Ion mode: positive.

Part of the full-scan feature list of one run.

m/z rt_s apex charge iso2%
358.269 1030 4.0e1 - -
591.556 1030 1.0e2 - -
525.516 1030 9.5e1 - -
610.186 1030 8.7e1 - -
405.317 1030 8.5e1 - -
425.378 1030 8.4e1 - -
699.593 1030 8.2e1 - -
501.409 1030 8.2e1 - -
502.419 1030 8.1e1 - -
688.667 1030 6.0e1 - -
291.253 1030 5.1e1 - -
402.299 1030 4.8e1 - -
416.307 1030 4.7e1 - -
480.436 1031 1.2e2 - -
505.439 1031 1.2e2 - -
544.466 1031 1.0e2 - -
504.442 1031 9.3e1 - -
595.497 1031 8.9e1 - -
635.595 1031 8.9e1 - -
629.543 1031 8.8e1 - -
669.554 1031 7.1e1 - -
471.366 1031 7.1e1 - -
498.503 1031 6.9e1 - -
377.308 1031 5.0e1 - -
583.597 1031 4.9e1 - -
770.624 1031 4.5e1 - -
693.495 1031 4.3e1 - -
556.576 1031 4.1e1 - -
355.286 1031 4.1e1 - -
772.610 1031 3.8e1 - -
584.487 1031 1.2e2 - -
379.306 1031 1.1e2 - -
443.335 1031 1.1e2 - -
429.316 1031 9.6e1 - -
540.543 1031 9.3e1 1 -
399.315 1031 8.4e1 - -
336.293 1031 5.0e1 - -
691.682 1031 5.0e1 - -
651.665 1031 4.5e1 - -
756.636 1031 4.5e1 - -
791.586 1031 4.5e1 - -
596.604 1032 1.2e2 - -
560.510 1032 1.2e2 - -
603.531 1032 1.1e2 - -
638.548 1032 8.8e1 - -
664.662 1032 8.3e1 - -
672.534 1032 7.7e1 - -
712.618 1032 7.7e1 - -
425.373 1032 7.3e1 - -
658.629 1032 7.2e1 - -
406.341 1032 5.2e1 - -
455.389 1032 1.2e2 - -
558.489 1032 1.2e2 - -
532.471 1032 1.1e2 - -
449.383 1032 9.6e1 - -
654.582 1032 8.6e1 - -
747.578 1032 7.1e1 - -
703.550 1032 7.0e1 - -
457.354 1032 6.8e1 - -
553.442 1032 6.5e1 - -
567.565 1032 6.5e1 - -
411.356 1033 8.3e1 - -
516.446 1033 8.0e1 - -
469.446 1033 5.3e1 - -
363.300 1033 3.5e1 - -
579.550 1034 1.2e2 - -
539.522 1034 9.6e1 - -
462.399 1034 8.1e1 - -
793.558 1034 5.0e1 - -
795.560 1034 4.5e1 - -
456.447 1034 3.8e1 - -
832.253 1034 3.3e1 - -
461.376 1034 1.2e2 - -
700.568 1034 1.1e2 - -
540.548 1034 1.0e2 - -
464.409 1034 9.8e1 - -
660.635 1034 9.1e1 - -
420.330 1034 8.4e1 - -
476.407 1034 8.2e1 - -
514.430 1034 7.5e1 - -
704.703 1034 5.4e1 - -
358.263 1034 4.5e1 - -
663.672 1034 4.0e1 - -
559.476 1035 1.2e2 - -
465.401 1035 1.1e2 - -
501.404 1035 1.1e2 - -
447.356 1035 1.0e2 - -
512.510 1035 8.2e1 - -
436.375 1035 8.1e1 - -
474.388 1035 6.5e1 - -
710.621 1035 5.7e1 - -
704.551 1035 5.6e1 - -
369.312 1035 5.1e1 - -
673.649 1035 4.7e1 - -
479.426 1035 1.2e2 - -
610.614 1035 1.1e2 - -
415.301 1035 1.1e2 - -
616.575 1035 9.9e1 - -
726.631 1035 8.3e1 - -
417.311 1035 8.1e1 - -
582.486 1035 7.5e1 - -
457.341 1035 6.8e1 - -
711.606 1035 5.6e1 - -
427.291 1035 4.4e1 - -
423.351 1036 1.1e2 - -
492.440 1036 9.7e1 - -
597.512 1036 9.5e1 - -
627.530 1036 9.2e1 - -
380.327 1036 8.8e1 - -
688.653 1036 7.8e1 - -
652.556 1036 6.1e1 - -
527.435 1036 1.1e2 - -
355.295 1036 4.2e1 - -
483.417 1037 1.2e2 - -
589.531 1037 1.0e2 - -
478.431 1037 9.9e1 - -
676.650 1037 9.8e1 - -
714.623 1037 8.9e1 - -
408.357 1037 8.5e1 - -
658.619 1037 7.3e1 - -
664.675 1037 7.2e1 - -
697.586 1037 6.4e1 - -
470.468 1037 5.1e1 - -
733.553 1037 4.9e1 - -
322.298 1037 4.9e1 - -
832.238 1037 4.5e1 - -
505.315 1037 4.1e1 - -
195.123 1037 3.9e1 - -
499.403 1037 1.1e2 - -
477.414 1037 9.9e1 - -
553.546 1037 8.3e1 - -
525.512 1037 8.0e1 - -
427.393 1037 4.8e1 - -
745.591 1037 4.4e1 - -
591.403 1037 4.1e1 - -
517.438 1038 1.0e2 - -
379.308 1038 9.3e1 - -
712.618 1038 9.1e1 - -
488.396 1038 8.1e1 - -
460.368 1038 5.9e1 - -
761.568 1038 3.7e1 - -
358.267 1038 3.2e1 - -
670.583 1038 1.1e2 - -
513.416 1038 1.1e2 - -
495.445 1038 1.0e2 - -
429.312 1038 9.4e1 - -
541.441 1038 8.4e1 - -
437.384 1038 8.4e1 - -
421.343 1038 7.0e1 - -
707.512 1038 6.8e1 - -
383.332 1038 5.9e1 - -
612.190 1038 4.6e1 - -
427.306 1038 3.9e1 - -
738.680 1038 3.3e1 - -
559.482 1039 1.0e2 - -
515.424 1039 1.0e2 - -
672.542 1039 9.4e1 - -
476.415 1039 6.7e1 - -
569.579 1039 5.4e1 - -
583.600 1039 5.0e1 - -
402.293 1039 5.0e1 - -
681.502 1039 9.5e1 - -
680.482 1039 9.2e1 - -
617.569 1039 6.8e1 - -
733.541 1039 5.5e1 - -
349.294 1039 4.6e1 - -
580.465 1039 4.2e1 - -
556.575 1039 3.4e1 - -
685.442 1040 9.5e1 - -
747.543 1040 9.5e1 - -
701.569 1040 7.5e1 - -
736.562 1040 6.7e1 - -
536.172 1040 5.3e1 - -
773.601 1040 3.7e1 - -
560.509 1040 1.0e2 - -
660.508 1040 8.4e1 - -
371.276 1040 7.4e1 - -
740.635 1040 7.2e1 - -
577.392 1040 6.8e1 - -
596.494 1040 6.7e1 - -
405.314 1040 6.4e1 - -
661.631 1040 6.1e1 - -
692.693 1040 5.4e1 - -
621.423 1040 5.0e1 - -
706.533 1040 4.9e1 - -
336.294 1040 4.8e1 - -
686.454 1040 4.6e1 - -
555.568 1040 4.5e1 - -
639.652 1040 4.4e1 - -
623.532 1041 9.1e1 - -
627.546 1041 8.5e1 - -
544.467 1041 7.9e1 - -
674.647 1041 7.7e1 - -
593.477 1041 5.7e1 - -
672.642 1041 5.5e1 - -
729.574 1041 4.7e1 - -
352.307 1041 4.6e1 - -
646.622 1041 1.1e2 - -
640.576 1041 1.1e2 - -
568.468 1041 8.9e1 - -
507.456 1042 1.2e2 - -
598.515 1042 1.0e2 - -
490.423 1042 8.0e1 - -
446.332 1042 6.3e1 - -
409.355 1042 5.4e1 - -
723.480 1042 3.4e1 - -
954.706 1042 3.9e1 - -
494.450 1043 1.1e2 - -
759.223 1043 1.1e2 - -
559.480 1043 1.0e2 - -
599.504 1043 1.0e2 - -
447.361 1043 9.7e1 - -
676.660 1043 9.7e1 - -
619.587 1043 9.1e1 - -
633.614 1043 7.0e1 - -
215.126 1043 5.2e1 - -
570.592 1043 4.6e1 - -
523.490 1043 1.2e2 - -
505.433 1043 1.2e2 - -
521.464 1043 1.1e2 - -
624.637 1043 1.1e2 - -
379.304 1043 1.1e2 - -
481.444 1043 8.8e1 - -
509.477 1043 8.7e1 - -
728.610 1043 8.5e1 - -
462.394 1043 8.1e1 - -
658.621 1043 7.4e1 - -
486.386 1043 6.7e1 - -
649.637 1043 6.3e1 - -
719.553 1043 6.0e1 - -
948.734 1043 5.9e1 1 -
406.330 1043 4.2e1 - -
759.607 1043 3.4e1 - -
658.512 1044 1.2e2 - -
519.455 1044 1.2e2 - -
499.395 1044 1.0e2 - -
558.489 1044 9.9e1 - -
437.380 1044 9.3e1 - -
526.530 1044 9.3e1 - -
478.426 1044 9.0e1 - -
504.439 1044 8.7e1 - -
726.623 1044 8.3e1 - -
489.336 1044 8.0e1 - -
555.455 1044 7.2e1 - -
713.597 1044 5.6e1 - -
443.338 1044 1.1e2 - -
662.647 1044 1.0e2 - -
453.402 1044 1.0e2 - -
904.696 1044 9.1e1 1 -
439.390 1044 9.1e1 - -
746.577 1044 8.1e1 - -
450.393 1044 7.8e1 - -
612.175 1044 7.6e1 - -
671.575 1044 7.5e1 - -
638.657 1044 6.3e1 - -
948.722 1044 6.2e1 - -
448.374 1044 5.8e1 - -
383.337 1044 5.8e1 - -
442.424 1044 3.3e1 - -
684.599 1045 1.1e2 - -
459.344 1045 1.1e2 - -
513.422 1045 1.1e2 - -
547.484 1045 1.1e2 - -
664.657 1045 1.0e2 - -
478.434 1045 8.8e1 - -
405.318 1045 8.7e1 - -
540.444 1045 8.0e1 - -
909.663 1045 7.5e1 - -
655.553 1045 7.1e1 - -
772.245 1045 6.7e1 - -
425.379 1045 6.1e1 - -
402.295 1045 5.4e1 - -
367.316 1045 5.4e1 - -
717.565 1045 5.3e1 - -
725.614 1045 5.2e1 - -
918.724 1045 4.4e1 - -
651.671 1045 4.3e1 - -
456.448 1045 3.8e1 - -
527.428 1045 1.2e2 - -
584.494 1045 1.2e2 - -
698.605 1045 1.2e2 - -
610.621 1045 1.1e2 - -
640.556 1045 1.1e2 - -
540.538 1045 1.1e2 - -
616.473 1045 1.0e2 - -
447.354 1045 9.3e1 - -
575.520 1045 9.3e1 - -
407.335 1045 8.9e1 - -
625.535 1045 8.6e1 - -
865.624 1045 8.4e1 - -
595.494 1045 7.5e1 - -
514.433 1045 6.7e1 - -
744.579 1045 6.2e1 - -
652.557 1045 6.1e1 - -
682.598 1045 6.0e1 - -
527.535 1045 3.9e1 - -
596.606 1046 1.0e2 1 -
569.470 1046 1.0e2 - -
466.415 1046 1.0e2 - -
660.632 1046 9.9e1 - -
629.534 1046 8.5e1 - -
658.634 1046 6.6e1 - -
433.343 1046 6.5e1 - -
500.402 1046 5.7e1 - -
349.298 1046 3.7e1 - -
549.502 1046 1.2e2 - -
424.367 1046 1.2e2 - -
527.435 1046 1.1e2 - -
616.574 1046 1.0e2 - -
530.448 1046 1.0e2 - -
408.355 1046 8.3e1 - -
693.497 1046 7.4e1 - -
881.610 1046 5.3e1 - -
832.643 1046 4.3e1 - -
732.564 1046 4.2e1 - -
369.310 1046 4.2e1 - -
688.553 1047 1.1e2 - -
492.442 1047 1.0e2 - -
712.612 1047 1.0e2 - -
703.546 1047 9.7e1 1 -
579.559 1047 8.8e1 - -
554.459 1047 6.5e1 - -
690.684 1047 6.3e1 - -
434.363 1047 4.4e1 - -
500.411 1047 4.3e1 - -
182.190 1047 4.1e1 - -
251.185 1047 3.2e1 - -
494.457 1047 1.2e2 - -
688.538 1047 1.2e2 - -
589.531 1047 1.1e2 - -
479.431 1047 9.9e1 - -
821.600 1047 9.7e1 - -
643.552 1047 8.9e1 - -
488.400 1047 8.9e1 - -
490.417 1047 8.5e1 - -
437.374 1047 8.1e1 - -
421.347 1047 7.7e1 - -
727.607 1047 7.2e1 - -
773.244 1047 6.6e1 1 -
740.630 1047 6.2e1 - -
837.587 1047 5.7e1 - -
536.169 1047 4.5e1 - -
755.586 1047 4.1e1 - -
468.393 1048 1.2e2 - -
509.461 1048 1.1e2 - -
491.425 1048 1.1e2 - -
545.469 1048 1.1e2 - -
495.457 1048 9.6e1 - -
657.554 1048 9.0e1 - -
607.589 1048 9.0e1 - -
593.572 1048 8.7e1 - -
637.545 1048 8.0e1 - -
710.622 1048 7.6e1 - -
597.494 1048 7.4e1 - -
707.508 1048 7.0e1 - -
409.353 1048 6.2e1 - -
579.462 1048 4.9e1 - -
392.300 1048 4.6e1 - -
789.624 1048 4.1e1 - -
480.440 1048 1.1e2 - -
764.554 1048 9.6e1 - -
777.565 1048 8.5e1 - -
793.565 1048 7.6e1 - -
471.361 1048 5.9e1 - -
533.357 1048 5.3e1 - -
762.211 1048 4.3e1 - -
406.335 1048 3.9e1 - -
584.618 1048 3.9e1 - -
463.393 1049 1.1e2 - -
777.575 1049 1.0e2 - -
532.474 1049 1.0e2 - -
616.480 1049 9.8e1 - -
439.384 1049 9.7e1 - -
449.381 1049 9.5e1 - -
422.360 1049 6.6e1 - -
567.462 1049 6.4e1 - -
433.352 1049 5.7e1 - -
697.598 1049 5.4e1 - -
794.585 1049 5.4e1 - -
358.267 1049 4.5e1 - -
398.360 1049 4.2e1 - -
703.560 1049 9.7e1 - -
699.595 1049 9.1e1 - -
714.623 1049 8.5e1 - -
516.430 1049 7.7e1 - -
671.562 1049 7.7e1 - -
786.622 1049 5.5e1 1 -
444.342 1049 4.3e1 - -
412.376 1049 4.0e1 - -
505.324 1049 3.7e1 - -
331.213 1049 3.4e1 - -
733.558 1050 1.0e2 - -
583.483 1050 1.0e2 - -
726.636 1050 9.5e1 - -
474.381 1050 7.4e1 - -
497.473 1050 6.5e1 - -
409.357 1050 6.5e1 - -
581.481 1050 6.4e1 - -
610.184 1050 5.8e1 - -
448.386 1050 5.7e1 - -
